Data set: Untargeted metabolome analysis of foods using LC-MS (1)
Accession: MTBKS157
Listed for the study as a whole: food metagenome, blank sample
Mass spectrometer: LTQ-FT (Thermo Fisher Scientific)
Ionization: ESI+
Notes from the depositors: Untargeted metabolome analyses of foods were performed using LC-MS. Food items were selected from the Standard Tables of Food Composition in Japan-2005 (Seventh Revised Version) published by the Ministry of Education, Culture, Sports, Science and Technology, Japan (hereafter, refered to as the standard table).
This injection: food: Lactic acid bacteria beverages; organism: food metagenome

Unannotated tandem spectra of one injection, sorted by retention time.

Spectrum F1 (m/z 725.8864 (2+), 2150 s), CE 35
554.5359 [21] | 562.9587 [20] | 602.9445 [24]
651.4656 [21] | 660.1445 [88] | 708.7250 [50]
709.7155 [18] | 711.3887 [26] | 819.9193 [20]
867.4034 [25] | 907.4354 [41] | 908.5578 [21]
978.5325 [27] | 979.7336 [28] | 1091.5994 [86]
1092.7256 [48] | 1204.7117 [100] | 1205.7402 [57]

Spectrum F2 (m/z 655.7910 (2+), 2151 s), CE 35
546.9923 [71] | 555.6990 [29] | 597.8866 [75]
598.5269 [41] | 602.0200 [31] | 606.8585 [57]
607.5211 [18] | 614.0026 [60] | 619.7310 [24]
628.8736 [73] | 629.5787 [17] | 637.8256 [100]
638.5280 [29] | 644.7914 [17] | 646.7302 [26]
717.8664 [14] | 875.6937 [16] | 997.4463 [19]

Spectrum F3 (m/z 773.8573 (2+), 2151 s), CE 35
579.4797 [44] | 665.6970 [49] | 688.0153 [52]
692.0262 [87] | 695.9528 [55] | 730.6837 [52]
737.5645 [56] | 745.7269 [54] | 747.4848 [72]
753.3106 [79] | 756.1163 [65] | 759.7637 [50]
761.4850 [100] | 764.4965 [87] | 890.4297 [57]
895.6574 [52] | 911.7215 [63] | 965.6013 [50]

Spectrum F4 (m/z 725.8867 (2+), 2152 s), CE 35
360.3043 [12] | 544.4669 [12] | 553.9672 [38]
583.4016 [18] | 602.9763 [13] | 651.4146 [15]
659.9526 [42] | 703.4034 [14] | 708.2133 [19]
709.0634 [14] | 711.4826 [27] | 907.5218 [34]
978.5982 [28] | 979.5569 [17] | 1091.5646 [100]
1092.6833 [17] | 1204.6602 [52] | 1205.8304 [19]

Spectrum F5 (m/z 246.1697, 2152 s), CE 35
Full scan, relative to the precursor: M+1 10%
187.0027 [100]

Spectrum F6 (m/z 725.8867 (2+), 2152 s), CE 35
360.2042 [26] | 544.4589 [15] | 563.0593 [27]
583.4106 [15] | 603.2134 [40] | 651.5911 [19]
659.9595 [40] | 660.6393 [21] | 708.8062 [43]
711.1930 [25] | 740.3961 [23] | 907.5080 [35]
978.5435 [26] | 979.6050 [16] | 1091.5793 [100]
1092.6376 [47] | 1204.6770 [80] | 1205.6982 [45]

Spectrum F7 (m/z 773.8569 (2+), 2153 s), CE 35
671.7393 [22] | 692.8664 [21] | 697.0539 [19]
713.5029 [25] | 719.5115 [58] | 728.6655 [22]
739.9056 [31] | 748.9084 [16] | 751.4654 [17]
755.4321 [100] | 756.3815 [29] | 759.4468 [20]
760.4289 [38] | 761.3578 [21] | 829.7371 [16]
858.9145 [28] | 867.6987 [30] | 868.5670 [19]

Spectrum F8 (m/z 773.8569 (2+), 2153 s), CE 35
495.3047 [31] | 665.9092 [38] | 678.6906 [20]
692.9813 [35] | 720.6956 [27] | 740.5623 [19]
747.2870 [33] | 750.4655 [87] | 755.6182 [28]
756.5411 [23] | 822.5947 [19] | 890.4654 [100]
926.5955 [22] | 958.7678 [32] | 1038.2416 [17]
1093.2974 [77] | 1255.1268 [60] | 1255.8632 [23]

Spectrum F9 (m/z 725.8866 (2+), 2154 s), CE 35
360.2059 [12] | 473.2859 [12] | 544.2561 [13]
546.4738 [12] | 562.9446 [14] | 583.1659 [13]
603.0789 [18] | 651.2798 [12] | 659.9078 [31]
708.8300 [30] | 711.4167 [35] | 740.4007 [14]
868.5715 [16] | 907.4155 [34] | 978.6343 [36]
1091.5536 [100] | 1092.6387 [17] | 1204.6345 [96]

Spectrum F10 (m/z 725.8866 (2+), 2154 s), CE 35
360.1743 [26] | 473.1306 [20] | 544.3455 [24]
563.0049 [20] | 583.3027 [20] | 603.2084 [19]
651.6135 [18] | 659.9980 [57] | 708.8376 [47]
711.4879 [30] | 842.1420 [21] | 907.4896 [30]
908.5200 [24] | 978.6068 [42] | 1091.6079 [100]
1092.6611 [41] | 1204.6536 [84] | 1205.6882 [48]

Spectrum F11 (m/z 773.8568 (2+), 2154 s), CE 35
691.0263 [50] | 701.6382 [55] | 710.7951 [70]
719.0388 [84] | 723.2482 [48] | 730.0069 [97]
732.2446 [54] | 744.9976 [61] | 748.9399 [53]
750.9743 [50] | 785.2775 [81] | 902.3481 [72]
919.6211 [90] | 928.8782 [78] | 929.6163 [69]
953.3873 [100] | 1010.6653 [54] | 1057.3353 [96]

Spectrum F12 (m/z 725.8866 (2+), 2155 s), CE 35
360.2544 [19] | 554.1988 [23] | 563.1313 [19]
603.0676 [33] | 659.9255 [41] | 708.8793 [50]
711.4046 [26] | 717.3694 [29] | 907.4295 [35]
908.4682 [22] | 978.5037 [27] | 979.5621 [27]
1091.5605 [100] | 1092.5374 [57] | 1093.5651 [22]
1204.6490 [96] | 1205.6875 [58] | 1206.7914 [17]

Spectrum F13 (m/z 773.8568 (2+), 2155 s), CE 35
495.0396 [28] | 628.3935 [75] | 646.3870 [34]
657.4941 [37] | 696.1787 [56] | 733.3549 [26]
737.6368 [45] | 755.8417 [72] | 756.5421 [27]
762.5856 [37] | 872.4113 [42] | 890.5043 [100]
891.5854 [76] | 897.3391 [76] | 921.3080 [38]
1077.3896 [32] | 1093.6409 [27] | 1255.4180 [67]

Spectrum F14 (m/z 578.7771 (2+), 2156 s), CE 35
478.2980 [11] | 505.4348 [5] | 524.6618 [5]
535.4567 [39] | 561.1659 [20] | 561.9985 [5]
567.8115 [6] | 569.4075 [5] | 570.0331 [100]
604.4968 [4] | 605.3130 [4] | 622.3413 [25]
673.9212 [4] | 678.8146 [4] | 679.5373 [19]
832.4572 [8] | 922.4510 [5] | 1009.5811 [16]

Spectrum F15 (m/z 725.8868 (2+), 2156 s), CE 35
247.1457 [19] | 360.1716 [20] | 544.2532 [18]
603.1009 [39] | 651.6339 [18] | 660.2039 [63]
709.0547 [31] | 711.3205 [32] | 717.5652 [18]
740.3856 [20] | 868.5098 [17] | 907.4825 [34]
978.5254 [36] | 979.5912 [28] | 1091.6024 [100]
1092.5712 [60] | 1204.6451 [89] | 1205.6372 [65]

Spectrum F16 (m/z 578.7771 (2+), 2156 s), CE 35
478.2200 [14] | 505.3281 [5] | 535.3351 [26]
536.4001 [5] | 560.8373 [9] | 561.5010 [14]
570.0181 [100] | 570.9099 [5] | 605.3271 [6]
622.2564 [21] | 679.4590 [22] | 680.4709 [6]
832.4177 [6] | 922.4810 [7] | 1009.5049 [9]

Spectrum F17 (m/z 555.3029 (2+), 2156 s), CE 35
299.1716 [69] | 327.1402 [60] | 383.3227 [53]
396.3333 [38] | 481.1925 [45] | 489.9399 [98]
528.2390 [40] | 537.6450 [81] | 545.8306 [55]
546.4730 [54] | 583.3455 [54] | 655.4070 [62]
711.3745 [43] | 766.4993 [63] | 783.5981 [100]
784.5451 [48] | 907.5524 [74] | 978.5991 [41]

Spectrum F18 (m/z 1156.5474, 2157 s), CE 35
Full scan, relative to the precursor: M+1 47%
535.1927 [22] | 790.3069 [10] | 808.5223 [16]
814.5343 [17] | 832.4780 [100] | 887.4799 [8]
905.2788 [11] | 922.4565 [26] | 928.5973 [24]
946.4204 [43] | 991.6486 [8] | 1043.3279 [18]
1102.2649 [9] | 1103.6050 [11] | 1105.5830 [11]
1121.5757 [9] | 1138.6587 [73] | 1139.6302 [52]

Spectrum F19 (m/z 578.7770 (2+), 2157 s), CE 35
478.3190 [17] | 505.4551 [4] | 535.3671 [35]
560.8262 [12] | 561.4843 [14] | 569.9963 [100]
605.2520 [6] | 622.2785 [32] | 679.4146 [37]
808.4639 [6] | 832.5013 [7] | 922.5002 [8]
1009.5219 [17]

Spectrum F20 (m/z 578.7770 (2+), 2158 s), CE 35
478.2238 [12] | 505.4708 [4] | 535.3715 [26]
536.2814 [4] | 561.1848 [16] | 570.0866 [100]
605.2794 [5] | 622.2789 [20] | 679.3456 [17]
808.4791 [4] | 832.4343 [7] | 922.5172 [6]
1009.5457 [9]

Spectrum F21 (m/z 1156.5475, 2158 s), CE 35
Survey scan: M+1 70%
535.4503 [17] | 598.3481 [7] | 695.3076 [6]
790.4785 [9] | 808.4541 [10] | 815.5242 [8]
832.5090 [100] | 922.5992 [16] | 928.3191 [9]
929.4587 [9] | 946.4366 [33] | 991.6293 [6]
992.5444 [8] | 1009.5485 [12] | 1043.5774 [20]
1121.6199 [9] | 1138.6085 [51] | 1139.7261 [47]

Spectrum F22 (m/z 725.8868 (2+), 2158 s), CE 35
247.0079 [17] | 360.2297 [21] | 473.4037 [17]
603.1652 [45] | 660.1084 [55] | 709.1461 [29]
710.7958 [26] | 711.5524 [21] | 717.2798 [31]
740.4865 [20] | 907.5254 [29] | 978.6350 [48]
979.5377 [31] | 1091.5532 [100] | 1092.6335 [59]
1093.6753 [21] | 1204.6797 [68] | 1205.7432 [56]

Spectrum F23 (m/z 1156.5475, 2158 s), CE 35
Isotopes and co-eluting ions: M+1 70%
535.4133 [11] | 808.4974 [11] | 814.4746 [9]
832.4309 [100] | 833.5698 [23] | 922.5116 [13]
928.5442 [8] | 929.5717 [7] | 946.4342 [38]
947.4340 [16] | 992.5117 [10] | 1009.6636 [9]
1043.4927 [20] | 1044.6201 [9] | 1121.5251 [8]
1138.7314 [50] | 1139.5748 [47] | 1140.5759 [28]

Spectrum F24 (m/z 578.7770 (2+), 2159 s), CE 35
478.2575 [17] | 505.3135 [5] | 535.3334 [33]
560.7986 [11] | 561.4703 [12] | 569.9883 [100]
605.2736 [8] | 622.2798 [26] | 679.3983 [33]
808.5112 [6] | 832.5237 [7] | 922.5624 [9]
1009.5248 [13]

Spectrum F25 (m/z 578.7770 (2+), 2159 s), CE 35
478.1888 [14] | 535.3630 [25] | 536.4249 [6]
561.1581 [14] | 570.0674 [100] | 570.9475 [7]
605.3006 [6] | 622.2728 [20] | 679.3663 [21]
680.4689 [5] | 832.4041 [7] | 922.5291 [5]
1009.5598 [12] | 1010.6149 [5]

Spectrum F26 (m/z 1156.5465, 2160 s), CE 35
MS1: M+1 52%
535.4781 [13] | 598.3201 [10] | 790.4297 [10]
808.4489 [19] | 814.4150 [8] | 815.5165 [8]
832.5078 [100] | 922.5364 [16] | 928.4375 [14]
929.3734 [11] | 946.5266 [41] | 991.5687 [7]
992.6541 [10] | 1009.6117 [17] | 1043.5020 [24]
1121.5431 [9] | 1138.5359 [49] | 1139.5679 [60]

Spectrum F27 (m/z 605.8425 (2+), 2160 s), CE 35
520.9493 [100] | 588.0364 [7] | 596.8325 [5]
729.4814 [8] | 830.5074 [5] | 1040.6780 [5]

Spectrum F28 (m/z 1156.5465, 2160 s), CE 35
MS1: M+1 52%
535.3746 [16] | 790.4537 [10] | 808.4167 [13]
815.5007 [9] | 832.4130 [100] | 833.4635 [23]
922.4045 [18] | 928.4695 [9] | 929.4769 [10]
946.4741 [39] | 947.5353 [17] | 991.4883 [11]
992.5142 [9] | 1043.4963 [22] | 1121.6356 [11]
1138.7102 [50] | 1139.6294 [54] | 1140.5985 [21]

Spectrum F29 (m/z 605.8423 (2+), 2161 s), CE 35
511.9518 [5] | 520.9482 [100] | 532.4073 [4]
597.0491 [12] | 729.5158 [7] | 830.6401 [6]
1040.6390 [4]

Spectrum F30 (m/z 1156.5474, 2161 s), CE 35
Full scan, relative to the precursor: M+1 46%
535.3345 [15] | 808.4492 [18] | 832.4275 [100]
833.5015 [32] | 922.4961 [19] | 928.5435 [11]
929.5011 [11] | 946.4380 [44] | 947.4271 [16]
992.4122 [8] | 1009.5227 [11] | 1043.5015 [21]
1044.5104 [11] | 1120.5872 [8] | 1121.6021 [11]
1138.5372 [39] | 1139.5841 [67] | 1140.6381 [30]

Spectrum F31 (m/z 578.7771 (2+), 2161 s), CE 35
478.2421 [13] | 535.3276 [20] | 536.3459 [8]
561.1457 [13] | 562.0692 [8] | 570.1190 [100]
571.0225 [9] | 605.3542 [5] | 622.2983 [20]
623.3150 [4] | 679.3688 [23] | 680.4335 [7]
832.4448 [4] | 922.4818 [4] | 1009.4629 [9]
1010.5110 [7]

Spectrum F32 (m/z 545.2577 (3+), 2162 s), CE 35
231.0044 [13] | 517.5534 [59] | 521.4330 [17]
527.5023 [100] | 528.2523 [7] | 532.4234 [5]
533.4641 [67] | 659.7122 [5] | 660.5414 [19]
675.5890 [43] | 677.2897 [5] | 684.5649 [5]
693.4379 [38] | 694.0737 [24] | 702.5875 [29]

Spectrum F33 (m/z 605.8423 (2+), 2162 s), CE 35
482.2563 [4] | 520.8716 [100] | 521.4942 [54]
597.0048 [12] | 729.5825 [9] | 830.6025 [6]

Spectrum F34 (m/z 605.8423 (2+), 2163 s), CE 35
520.9659 [100] | 596.7023 [9] | 597.3895 [5]
729.5148 [10] | 830.4965 [7] | 1040.7170 [4]

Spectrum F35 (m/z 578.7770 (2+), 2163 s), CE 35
478.2543 [12] | 535.4014 [23] | 536.4041 [7]
561.2200 [8] | 562.0345 [10] | 570.1507 [100]
571.0361 [15] | 605.3586 [5] | 622.2979 [22]
623.3365 [6] | 679.4233 [17] | 680.4415 [8]
832.4614 [6] | 922.5541 [4] | 1009.5137 [10]
1010.5765 [6]

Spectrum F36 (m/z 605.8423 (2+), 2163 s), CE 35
521.0634 [100] | 522.0131 [5] | 588.1810 [4]
596.9560 [9] | 729.5251 [5] | 830.5019 [5]

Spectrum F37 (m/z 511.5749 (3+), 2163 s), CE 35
356.1259 [5] | 432.8702 [7] | 441.5922 [10]
450.8843 [21] | 451.5328 [4] | 459.8479 [40]
460.4527 [4] | 469.0846 [17] | 481.7679 [5]
487.9896 [17] | 493.7130 [24] | 496.9294 [11]
499.7292 [100] | 514.7832 [6] | 523.9589 [28]
571.2575 [4] | 580.6224 [12] | 597.1331 [13]

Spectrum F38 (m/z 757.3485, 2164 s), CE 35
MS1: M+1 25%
420.2736 [11] | 448.2374 [26] | 481.0608 [5]
544.3659 [7] | 566.4067 [21] | 583.2881 [19]
587.2598 [10] | 594.1508 [72] | 611.2332 [100]
682.6252 [10] | 722.4349 [5] | 739.2691 [13]
740.4653 [10]

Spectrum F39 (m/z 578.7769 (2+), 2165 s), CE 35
478.1945 [12] | 535.3884 [20] | 536.3696 [7]
561.2130 [10] | 562.0477 [5] | 570.1315 [100]
570.9705 [10] | 605.3058 [4] | 622.2956 [19]
623.3343 [5] | 679.3968 [17] | 680.3439 [8]
832.3920 [5] | 922.4819 [5] | 1009.5330 [8]
1010.6162 [6]

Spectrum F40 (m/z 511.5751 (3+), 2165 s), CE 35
356.1317 [7] | 432.7820 [5] | 441.0966 [5]
450.7949 [17] | 459.8864 [47] | 469.1005 [18]
473.3304 [5] | 481.9339 [8] | 487.7275 [11]
488.4232 [7] | 493.8431 [21] | 496.9760 [7]
499.7172 [100] | 515.0721 [7] | 523.8499 [26]
571.5309 [6] | 580.5791 [12] | 597.2597 [10]

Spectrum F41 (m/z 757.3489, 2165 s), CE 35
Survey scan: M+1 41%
420.1372 [8] | 448.2078 [21] | 473.3314 [4]
481.0791 [5] | 544.4976 [6] | 566.1595 [19]
583.3645 [12] | 587.3257 [5] | 593.7024 [12]
594.3570 [63] | 611.3187 [100] | 722.1178 [6]
739.4188 [9] | 740.3742 [15]

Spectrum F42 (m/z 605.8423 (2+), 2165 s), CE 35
521.0399 [100] | 522.0033 [5] | 597.1085 [12]
729.5142 [5] | 830.5668 [5] | 1040.7585 [4]

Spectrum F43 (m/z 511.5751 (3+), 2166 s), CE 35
417.7584 [5] | 450.9210 [18] | 459.9653 [46]
469.1434 [14] | 487.8034 [9] | 493.8489 [41]
497.3419 [6] | 499.9305 [100] | 515.0789 [10]
523.9854 [30] | 571.4974 [10] | 580.6125 [13]
597.3145 [8]

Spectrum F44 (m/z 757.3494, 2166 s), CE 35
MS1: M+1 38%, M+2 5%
420.1893 [8] | 447.7182 [5] | 448.3947 [16]
473.2734 [5] | 481.2820 [8] | 544.4117 [4]
566.2300 [22] | 583.2071 [24] | 587.3691 [5]
594.2515 [75] | 611.3362 [100] | 718.5071 [4]
722.4836 [7] | 739.2863 [13] | 740.4676 [12]

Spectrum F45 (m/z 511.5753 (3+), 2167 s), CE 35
356.1359 [6] | 432.9828 [4] | 441.0283 [8]
450.8247 [21] | 451.5123 [5] | 459.9557 [46]
469.1099 [21] | 481.8340 [5] | 487.9140 [25]
493.8375 [26] | 496.8473 [17] | 499.7792 [100]
515.2444 [5] | 523.8143 [30] | 524.4764 [9]
571.4289 [7] | 580.5724 [17] | 597.3109 [12]

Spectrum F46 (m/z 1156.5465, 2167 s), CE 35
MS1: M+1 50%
536.2974 [13] | 809.4575 [13] | 815.5396 [12]
832.4277 [41] | 833.4620 [100] | 834.4980 [24]
923.6002 [18] | 929.5231 [13] | 946.4370 [11]
947.4902 [42] | 948.4237 [9] | 993.5287 [9]
1010.5100 [12] | 1044.4950 [26] | 1122.5781 [18]
1139.5717 [58] | 1140.5154 [79] | 1141.6456 [19]

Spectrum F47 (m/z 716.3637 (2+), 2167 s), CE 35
360.3295 [26] | 544.4310 [33] | 626.6740 [37]
635.3992 [100] | 668.9597 [22] | 671.1639 [27]
697.5115 [32] | 698.4140 [33] | 700.9069 [37]
702.2746 [28] | 703.5504 [32] | 704.8732 [24]
841.4595 [27] | 1005.6525 [25] | 1023.6572 [28]
1072.7166 [36] | 1167.6815 [22] | 1185.6052 [68]

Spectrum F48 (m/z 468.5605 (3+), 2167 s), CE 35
245.0035 [30] | 440.7813 [35] | 441.9721 [6]
444.6811 [9] | 450.8354 [63] | 456.7276 [100]
459.9572 [8] | 496.9284 [6] | 514.8562 [17]
523.8936 [13] | 538.5012 [15] | 553.3847 [22]
554.0322 [13] | 562.5319 [29] | 571.3665 [55]
572.0056 [24] | 580.4080 [50] | 581.0311 [14]

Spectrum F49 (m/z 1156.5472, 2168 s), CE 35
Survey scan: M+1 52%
535.3030 [14] | 536.3975 [19] | 809.4656 [19]
832.5555 [52] | 833.4792 [92] | 834.4019 [23]
923.5728 [21] | 929.5314 [15] | 930.4596 [13]
946.4709 [13] | 947.4718 [47] | 948.5339 [14]
993.5366 [15] | 1010.5524 [17] | 1044.5157 [28]
1139.5869 [60] | 1140.6086 [100] | 1141.7285 [16]

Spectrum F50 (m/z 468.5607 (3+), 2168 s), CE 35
217.0773 [8] | 245.0176 [36] | 358.0905 [9]
440.8479 [34] | 450.8929 [82] | 456.7454 [100]
459.7722 [13] | 496.9531 [8] | 514.9768 [31]
523.9660 [22] | 538.5298 [13] | 553.4424 [29]
554.0467 [8] | 562.3029 [13] | 562.9517 [10]
571.3969 [76] | 572.0831 [20] | 580.5612 [72]

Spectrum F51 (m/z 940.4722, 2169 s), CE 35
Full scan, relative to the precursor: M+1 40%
507.4274 [5] | 535.4352 [11] | 592.3569 [4]
598.3980 [7] | 599.4247 [5] | 616.3554 [35]
661.3685 [6] | 730.3356 [18] | 790.4384 [13]
791.5918 [5] | 808.4741 [26] | 827.4256 [11]
904.4321 [6] | 922.6569 [24] | 923.5209 [100]

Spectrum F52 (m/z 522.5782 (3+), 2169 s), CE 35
440.6688 [9] | 450.7532 [15] | 456.6533 [8]
462.7575 [49] | 468.7657 [65] | 510.6965 [25]
513.1765 [8] | 580.5522 [5] | 652.4553 [7]
660.5466 [7] | 661.4229 [9] | 675.6154 [17]
684.3591 [9] | 691.4611 [10] | 693.6019 [46]
702.5485 [100] | 815.4167 [16] | 816.3309 [6]

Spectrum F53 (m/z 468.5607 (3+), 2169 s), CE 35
217.1695 [6] | 245.0130 [23] | 440.8877 [41]
444.9828 [7] | 450.9413 [55] | 456.8884 [100]
459.2942 [8] | 460.0197 [14] | 496.9871 [6]
505.9317 [9] | 514.9767 [21] | 523.9413 [15]
538.5255 [14] | 553.6154 [22] | 562.5547 [24]
571.6150 [72] | 580.5616 [63] | 581.5672 [6]

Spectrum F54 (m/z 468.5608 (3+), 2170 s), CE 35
217.1230 [5] | 245.0120 [27] | 340.1076 [5]
358.1703 [6] | 440.7653 [38] | 441.7259 [5]
444.8175 [6] | 450.8423 [59] | 456.7807 [100]
458.9338 [6] | 459.8648 [11] | 514.9622 [22]
523.9589 [15] | 538.5515 [13] | 553.5805 [26]
562.5240 [23] | 571.5182 [73] | 580.5060 [66]

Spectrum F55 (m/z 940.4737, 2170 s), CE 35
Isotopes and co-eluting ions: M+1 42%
479.1271 [6] | 507.2952 [7] | 535.2092 [10]
575.4474 [6] | 598.5206 [7] | 616.3658 [54]
695.1966 [5] | 730.4578 [25] | 790.4312 [15]
808.4857 [39] | 827.5169 [7] | 893.2673 [10]
903.7938 [7] | 904.5977 [7] | 905.5472 [8]
922.4254 [23] | 923.0430 [16] | 923.6465 [100]

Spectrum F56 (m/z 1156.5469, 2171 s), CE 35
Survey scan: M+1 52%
535.3745 [12] | 809.4252 [19] | 815.4171 [12]
816.3904 [12] | 832.5492 [56] | 833.4761 [100]
834.5037 [29] | 923.4572 [21] | 929.5431 [11]
947.4642 [44] | 992.3414 [19] | 993.5042 [14]
1044.5576 [27] | 1045.5176 [13] | 1122.5258 [18]
1139.5923 [54] | 1140.5564 [81] | 1141.6006 [27]

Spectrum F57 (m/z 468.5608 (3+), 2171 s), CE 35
217.0483 [6] | 245.0083 [24] | 358.0596 [6]
440.7759 [23] | 450.9099 [54] | 456.8959 [100]
459.8061 [12] | 497.1905 [6] | 515.0965 [17]
523.8281 [10] | 524.4687 [5] | 538.6315 [7]
553.5320 [22] | 562.4882 [24] | 571.4341 [38]
572.1707 [27] | 580.4088 [33] | 581.0541 [25]

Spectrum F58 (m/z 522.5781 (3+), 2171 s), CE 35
450.7441 [21] | 462.7691 [66] | 468.6036 [65]
469.2265 [10] | 504.1549 [8] | 510.6299 [31]
512.9607 [10] | 652.5076 [11] | 661.3874 [10]
675.5576 [13] | 684.5432 [14] | 691.5495 [10]
693.4339 [36] | 694.1089 [11] | 702.4273 [100]
703.0538 [24] | 815.4139 [24] | 816.4294 [16]

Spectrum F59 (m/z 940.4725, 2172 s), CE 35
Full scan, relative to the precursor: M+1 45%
422.3910 [4] | 535.3871 [13] | 575.3276 [5]
598.4251 [5] | 599.3788 [9] | 616.4000 [42]
679.4565 [8] | 712.4999 [4] | 713.3592 [5]
730.4739 [21] | 790.4606 [19] | 791.4642 [5]
808.4724 [32] | 826.5982 [5] | 827.4531 [8]
921.8952 [7] | 922.7766 [34] | 923.6099 [100]

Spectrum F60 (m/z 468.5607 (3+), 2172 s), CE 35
217.1405 [5] | 245.0457 [22] | 440.8066 [27]
441.8860 [6] | 450.9037 [61] | 456.8833 [100]
459.6901 [7] | 506.0619 [6] | 514.8610 [12]
515.5739 [9] | 524.0300 [14] | 538.6216 [11]
553.3750 [12] | 554.0684 [10] | 562.5865 [22]
571.4327 [50] | 572.1163 [23] | 580.5323 [53]

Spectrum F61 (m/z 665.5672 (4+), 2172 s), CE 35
625.2188 [22] | 727.9331 [9] | 746.0471 [9]
756.9233 [8] | 765.8069 [7] | 781.8858 [13]
788.1306 [14] | 794.1186 [46] | 799.9674 [65]
833.3210 [10] | 1863.9197 [11] | 1913.7747 [9]
1958.1122 [6] | 1982.0651 [14] | 1987.8264 [100]
1990.4626 [8] | 1994.1327 [8] | 1997.5912 [13]

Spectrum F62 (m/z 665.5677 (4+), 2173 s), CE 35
263.0855 [10] | 625.4084 [41] | 745.9115 [14]
751.0229 [6] | 757.1334 [17] | 766.0161 [9]
781.9940 [13] | 788.0417 [26] | 794.0287 [58]
794.7647 [7] | 800.1149 [100] | 833.4893 [14]
1928.3490 [8] | 1931.4962 [7] | 1932.3510 [15]
1951.0032 [8] | 1981.0862 [9] | 1991.7385 [7]

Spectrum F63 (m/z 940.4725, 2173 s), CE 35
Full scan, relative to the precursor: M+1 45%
535.3995 [11] | 536.5448 [6] | 599.3908 [10]
616.3926 [41] | 617.4622 [26] | 730.4572 [24]
731.3332 [9] | 790.4109 [8] | 791.4062 [18]
792.4075 [7] | 808.5443 [29] | 809.6153 [23]
827.4570 [14] | 828.5535 [7] | 857.1458 [6]
922.5496 [16] | 923.4718 [85] | 924.5630 [100]

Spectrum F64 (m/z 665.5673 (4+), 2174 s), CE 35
263.1844 [10] | 625.4030 [33] | 654.8090 [7]
727.9768 [8] | 739.6373 [6] | 746.0499 [15]
756.7502 [7] | 761.2385 [6] | 765.9830 [7]
781.8925 [11] | 787.9164 [18] | 793.9301 [58]
800.0188 [100] | 833.3871 [7] | 1951.2648 [10]
1953.4208 [12] | 1961.5695 [6] | 1984.5779 [7]

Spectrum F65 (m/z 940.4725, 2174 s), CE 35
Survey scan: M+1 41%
535.3909 [12] | 598.3205 [8] | 599.4698 [8]
616.3135 [33] | 617.3821 [17] | 730.4127 [25]
731.4146 [7] | 790.4249 [11] | 791.4248 [13]
808.4232 [27] | 809.4864 [19] | 826.8814 [7]
827.7195 [7] | 828.6020 [8] | 906.5380 [6]
922.3661 [18] | 923.4590 [100] | 924.5590 [74]

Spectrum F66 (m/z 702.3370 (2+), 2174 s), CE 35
621.3403 [9] | 660.5008 [67] | 666.3121 [8]
675.5182 [100] | 684.4475 [28] | 693.4044 [11]
806.6933 [4] | 811.1526 [9]

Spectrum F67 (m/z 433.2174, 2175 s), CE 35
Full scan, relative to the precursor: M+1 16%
379.2316 [10] | 397.3308 [100] | 415.2112 [83]

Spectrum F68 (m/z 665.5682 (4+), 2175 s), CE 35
263.1349 [7] | 624.9900 [13] | 625.7017 [10]
721.9141 [7] | 727.9041 [12] | 734.0172 [7]
746.0107 [13] | 756.8635 [7] | 782.1683 [14]
787.7799 [17] | 788.4257 [22] | 794.0714 [78]
800.0743 [100] | 827.3869 [7] | 833.3006 [7]
1939.2262 [7] | 1957.6056 [11] | 1963.9955 [13]

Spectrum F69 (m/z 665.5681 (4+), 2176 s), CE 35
746.0092 [10] | 781.9521 [8] | 788.0521 [16]
793.9918 [29] | 794.6122 [14] | 800.0609 [40]
1804.0707 [10] | 1900.3480 [21] | 1918.2289 [16]
1926.6458 [14] | 1929.8871 [16] | 1961.2340 [21]
1973.4022 [11] | 1976.2687 [9] | 1980.1285 [9]
1990.8816 [100] | 1993.5118 [27] | 1998.1223 [31]

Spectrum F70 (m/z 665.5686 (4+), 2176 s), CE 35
263.1348 [8] | 625.2839 [13] | 625.9255 [6]
652.5761 [9] | 728.1627 [12] | 740.0581 [6]
746.0197 [9] | 757.4442 [10] | 766.1321 [5]
776.1954 [7] | 782.1096 [14] | 788.0693 [31]
794.0853 [80] | 794.9463 [7] | 800.0504 [100]
833.2717 [12] | 1970.5724 [5] | 1987.8829 [6]

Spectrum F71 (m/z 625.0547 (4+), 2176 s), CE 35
263.1281 [8] | 584.7651 [34] | 663.9969 [17]
674.0492 [16] | 691.8890 [28] | 702.8651 [6]
733.8228 [10] | 740.0443 [51] | 745.9694 [100]
773.3698 [6] | 778.6664 [6] | 779.3193 [22]
1912.6718 [6] | 1928.2181 [15] | 1974.6825 [11]
1989.3700 [9] | 1996.0096 [19] | 1998.3040 [18]

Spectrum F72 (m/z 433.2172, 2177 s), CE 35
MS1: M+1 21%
379.3207 [7] | 397.3198 [100] | 415.2157 [81]

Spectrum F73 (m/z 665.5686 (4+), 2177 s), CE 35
263.1145 [10] | 624.8017 [10] | 717.9250 [9]
721.8835 [9] | 727.9364 [17] | 733.6295 [9]
745.8696 [15] | 756.9278 [16] | 761.4944 [9]
765.9902 [9] | 775.8999 [9] | 781.8121 [22]
787.9438 [40] | 793.8849 [87] | 799.9817 [100]
833.0580 [14] | 1970.8121 [9] | 1972.8011 [51]

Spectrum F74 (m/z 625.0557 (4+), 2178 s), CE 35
263.1495 [7] | 580.2186 [4] | 584.7441 [27]
663.9721 [8] | 673.9977 [16] | 685.9611 [7]
691.8107 [13] | 703.1097 [4] | 733.8746 [10]
739.9327 [34] | 746.0297 [88] | 779.3124 [27]
1908.3634 [5] | 1971.5353 [5] | 1980.9089 [6]
1984.2306 [5] | 1990.8339 [100] | 1994.0802 [4]
